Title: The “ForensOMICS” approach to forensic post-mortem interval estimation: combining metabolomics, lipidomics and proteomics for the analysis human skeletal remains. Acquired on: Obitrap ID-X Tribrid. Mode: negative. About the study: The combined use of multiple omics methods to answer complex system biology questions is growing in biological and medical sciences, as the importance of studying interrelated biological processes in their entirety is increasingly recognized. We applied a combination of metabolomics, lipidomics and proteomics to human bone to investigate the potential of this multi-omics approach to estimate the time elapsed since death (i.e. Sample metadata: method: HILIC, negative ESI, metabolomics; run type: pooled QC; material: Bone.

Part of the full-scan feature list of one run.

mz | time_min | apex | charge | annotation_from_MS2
622.469 | 7.11 | 3.4e5 | 1 |
544.311 | 7.11 | 2.9e5 | 1 |
455.248 | 7.11 | 2.9e5 | 1 |
863.657 | 7.11 | 2.6e5 | 1 |
831.632 | 7.12 | 7.3e5 | 1 |
935.678 | 7.12 | 3.3e5 | 1 |
819.632 | 7.13 | 1.2e6 | 1 |
693.529 | 7.14 | 5.6e5 | 1 |
581.432 | 7.17 | 6.8e5 | 1 |
591.460 | 7.18 | 3.3e6 | 1 | C36H63O6-
733.560 | 7.18 | 4.1e5 | 1 |
561.486 | 7.20 | 1.2e6 | 1 | C36H65O4-
845.647 | 7.20 | 6.0e5 | 1 |
489.393 | 7.20 | 3.1e5 | 1 |
961.694 | 7.21 | 4.0e5 | 1 |
706.489 | 7.22 | 3.8e5 | 1 |
568.492 | 7.23 | 2.8e6 | 1 | C34H66NO5-
558.463 | 7.23 | 1.1e6 | 1 |
585.482 | 7.23 | 5.9e5 | 1 |
682.469 | 7.23 | 2.7e5 | 1 |
607.455 | 7.26 | 6.7e5 | 1 |
495.476 | 7.26 | 6.3e5 | 1 | C32H63O3-
598.503 | 7.27 | 1.2e6 | 1 |
588.474 | 7.27 | 5.7e5 | 1 |
807.629 | 7.28 | 6.5e5 | 1 |
833.646 | 7.32 | 3.9e5 | 1 |
987.710 | 7.33 | 4.5e5 | 1 |
719.544 | 7.33 | 3.0e5 | 1 |
778.557 | 7.36 | 2.9e6 | 1 |
846.544 | 7.36 | 4.2e5 | 1 |
819.632 | 7.38 | 7.9e5 | 1 |
721.559 | 7.38 | 6.1e5 | 1 |
709.559 | 7.38 | 5.6e5 | 1 |
775.594 | 7.42 | 8.1e6 | 1 | C42H84N2O8P-
843.581 | 7.42 | 1.2e6 | 1 | C43H85N2NaO10P-
845.647 | 7.42 | 6.5e5 | 1 |
911.568 | 7.42 | 3.3e5 | 1 |
804.573 | 7.44 | 3.9e6 | 1 |
735.575 | 7.44 | 2.1e6 | 1 |
747.575 | 7.44 | 6.8e5 | 1 |
872.559 | 7.44 | 5.4e5 | 1 |
781.579 | 7.44 | 2.9e5 | 1 |
559.344 | 7.47 | 2.7e5 | - |
519.403 | 7.48 | 3.7e5 | 1 |
827.625 | 7.52 | 3.2e5 | 1 |
801.610 | 7.52 | 6.9e5 | 1 | SM 38:2;O2, C43H85N2O6P [M+HCOO]-
709.559 | 7.53 | 9.0e5 | 1 |
707.544 | 7.56 | 1.5e6 | 1 |
1090.239 | 7.56 | 3.1e5 | - |
1099.267 | 7.57 | 2.2e6 | 1 |
1091.237 | 7.57 | 3.9e5 | 1 |
1089.239 | 7.57 | 2.7e5 | - |
853.640 | 7.58 | 3.2e5 | 1 | C48H90N2O8P-
735.575 | 7.59 | 4.0e6 | 1 |
773.591 | 7.59 | 3.3e5 | 1 |
781.580 | 7.60 | 5.2e5 | 1 |
803.562 | 7.60 | 4.0e5 | - |
733.560 | 7.61 | 1.3e6 | 1 |
830.587 | 7.61 | 1.1e6 | 1 | PC 36:2, C44H84NO8P [M+HCOO]-
761.591 | 7.64 | 4.5e6 | 1 |
829.578 | 7.64 | 4.9e5 | - |
807.596 | 7.64 | 4.6e5 | 1 |
937.694 | 7.66 | 3.9e5 | 1 |
819.633 | 7.66 | 2.8e5 | 1 |
650.495 | 7.69 | 2.7e6 | 1 |
1109.989 | 7.69 | 1.1e6 | 1 |
1120.018 | 7.69 | 7.6e5 | - |
536.502 | 7.69 | 6.0e5 | 1 |
622.522 | 7.69 | 3.5e5 | - |
676.515 | 7.69 | 2.5e5 | - |
582.508 | 7.70 | 6.1e7 | 1 | C35H68NO5-
572.480 | 7.71 | 1.1e7 | 1 |
599.498 | 7.71 | 3.9e6 | 1 |
696.485 | 7.71 | 2.0e6 | 1 |
621.519 | 7.72 | 9.1e5 | - |
1121.021 | 7.72 | 6.1e5 | 1 |
895.684 | 7.73 | 2.6e5 | - |
777.610 | 7.74 | 1.2e6 | 1 | SM 36:0;O2, C41H85N2O6P [M+HCOO]-
608.524 | 7.79 | 2.6e6 | 1 | C37H70NO5-
787.607 | 7.79 | 1.9e6 | 1 |
598.495 | 7.79 | 8.3e5 | - |
963.710 | 7.81 | 1.6e6 | 1 |
625.514 | 7.81 | 3.6e5 | 1 |
721.560 | 7.82 | 3.2e5 | 1 |
789.612 | 7.84 | 4.1e5 | 1 |
607.456 | 7.85 | 4.1e5 | 1 |
895.776 | 7.85 | 3.6e5 | 1 |
1009.861 | 7.85 | 3.5e5 | 1 |
837.608 | 7.85 | 2.7e5 | 1 |
563.502 | 7.86 | 6.9e6 | 1 | C36H67O4-
537.487 | 7.86 | 6.8e5 | 1 | C34H65O4-
631.489 | 7.86 | 5.0e5 | 1 |
749.590 | 7.86 | 2.7e5 | 1 |
609.507 | 7.87 | 1.6e6 | 1 |
699.477 | 7.88 | 3.4e5 | 1 |
735.575 | 7.91 | 9.5e5 | 1 |
989.726 | 7.92 | 2.4e6 | 1 |
979.700 | 7.93 | 3.1e5 | - |
790.594 | 7.97 | 3.3e5 | 1 |
921.700 | 7.98 | 4.5e5 | 1 |
